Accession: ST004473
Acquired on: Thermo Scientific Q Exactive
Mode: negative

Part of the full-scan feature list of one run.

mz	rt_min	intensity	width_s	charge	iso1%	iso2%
141.071	14.40	8.6e4	26	-	-	-
130.135	14.40	7.1e4	26	-	-	-
116.112	14.40	4.7e4	32	-	-	-
155.063	14.40	3.8e4	29	-	-	-
107.036	14.42	6.2e4	10	-	-	-
156.999	14.45	9.4e4	7	-	-	-
94.951	14.47	1.0e5	19	-	-	-
174.955	14.47	8.5e4	111	-	-	-
140.963	14.47	7.9e4	19	-	-	-
244.130	14.50	7.5e4	13	-	-	-
198.954	14.57	6.7e4	122	-	-	-
165.050	14.57	4.1e4	321	-	-	-
156.999	14.62	1.1e5	10	-	-	-
276.932	14.62	4.4e4	109	-	-	-
196.994	14.64	2.4e5	120	-	-	-
232.979	14.64	1.7e5	103	-	-	-
155.947	14.64	8.3e4	96	-	-	-
156.944	14.64	5.4e4	100	-	-	-
258.921	14.64	4.2e4	102	-	-	-
340.924	14.67	4.4e4	95	-	-	-
194.940	14.72	4.4e4	110	-	-	-
116.032	14.76	4.0e4	53	-	-	-
181.009	14.79	3.0e5	160	-	-	-
232.925	14.81	1.4e5	89	-	-	-
94.951	14.81	1.1e5	29	-	-	-
178.984	14.81	3.8e4	94	-	-	-
106.041	14.84	3.0e5	18	-	-	-
341.178	14.84	1.5e5	19	-	-	-
173.957	14.86	1.5e5	110	-	-	-
121.014	14.86	6.9e4	15	-	-	-
156.999	14.96	1.0e5	22	-	-	-
313.172	14.98	1.8e5	22	1	7	-
94.951	15.01	1.1e5	12	-	-	-
95.010	15.03	1.2e5	35	-	-	-
141.071	15.04	8.7e4	35	-	-	-
130.135	15.04	6.0e4	41	-	-	-
121.031	15.06	4.3e4	75	-	-	-
100.986	15.08	1.2e5	133	-	-	-
144.975	15.08	7.2e4	116	-	-	-
121.014	15.09	7.0e4	18	-	-	-
96.985	15.09	6.3e4	149	-	-	-
94.951	15.11	1.1e5	5	-	-	-
140.964	15.14	8.4e4	18	-	-	-
254.961	15.14	5.4e4	105	-	-	-
336.899	15.14	4.8e4	94	-	-	-
176.984	15.15	1.2e5	118	-	-	-
134.973	15.15	6.7e4	108	-	-	-
95.010	15.17	1.2e5	6	-	-	-
155.063	15.17	4.0e4	37	-	-	-
156.999	15.18	1.1e5	4	-	-	-
94.951	15.19	1.1e5	9	-	-	-
279.233	15.20	7.2e4	4	-	-	-
156.999	15.22	1.0e5	4	-	-	-
140.964	15.29	8.1e4	8	-	-	-
156.999	15.32	9.7e4	6	-	-	-
280.957	15.32	3.7e4	102	-	-	-
95.010	15.35	1.1e5	28	-	-	-
130.135	15.35	5.7e4	34	-	-	-
94.951	15.38	1.1e5	18	-	-	-
156.999	15.38	1.0e5	4	-	-	-
121.014	15.39	5.7e4	4	-	-	-
188.939	15.55	1.0e5	108	-	-	-
156.999	15.55	9.7e4	9	-	-	-
204.971	15.57	2.0e5	110	-	-	-
228.932	15.59	1.0e5	108	-	-	-
162.960	15.61	1.7e5	111	-	-	-
141.071	15.63	9.4e4	27	-	-	-
101.981	15.63	7.9e4	44	-	-	-
270.943	15.63	7.5e4	109	-	-	-
145.971	15.64	4.9e4	45	-	-	-
116.035	15.66	6.0e4	34	-	-	-
286.974	15.66	5.0e4	103	-	-	-
156.999	15.68	9.5e4	4	-	-	-
246.981	15.69	1.2e5	113	-	-	-
121.014	15.72	5.2e4	9	-	-	-
123.989	15.73	5.7e4	50	-	-	-
143.991	15.74	1.4e5	46	-	-	-
141.070	15.75	9.7e4	3	-	-	-
116.111	15.75	3.8e4	8	-	-	-
223.020	15.77	1.2e5	162	-	-	-
140.964	15.78	9.6e4	3	-	-	-
130.040	15.78	5.9e4	4	-	-	-
116.035	15.79	5.7e4	4	-	-	-
130.134	15.81	6.3e4	8	-	-	-
89.051	15.81	3.8e4	7	-	-	-
121.014	15.85	4.9e4	8	-	-	-
313.931	15.87	1.4e5	53	-	-	-
247.990	15.88	4.9e4	16	-	-	-
237.950	15.89	8.4e4	15	-	-	-
141.071	15.90	8.6e4	19	-	-	-
95.010	15.90	8.3e4	8	-	-	-
282.958	15.90	7.8e4	21	-	-	-
147.030	15.90	4.3e4	33	-	-	-
200.955	15.92	4.7e4	30	-	-	-
278.932	15.92	4.6e4	21	-	-	-
161.914	15.93	6.6e4	24	-	-	-
97.000	15.95	1.0e5	6	-	-	-
96.976	15.97	1.2e5	135	-	-	-
181.947	15.97	7.7e4	51	-	-	-
256.950	15.97	3.7e4	51	-	-	-
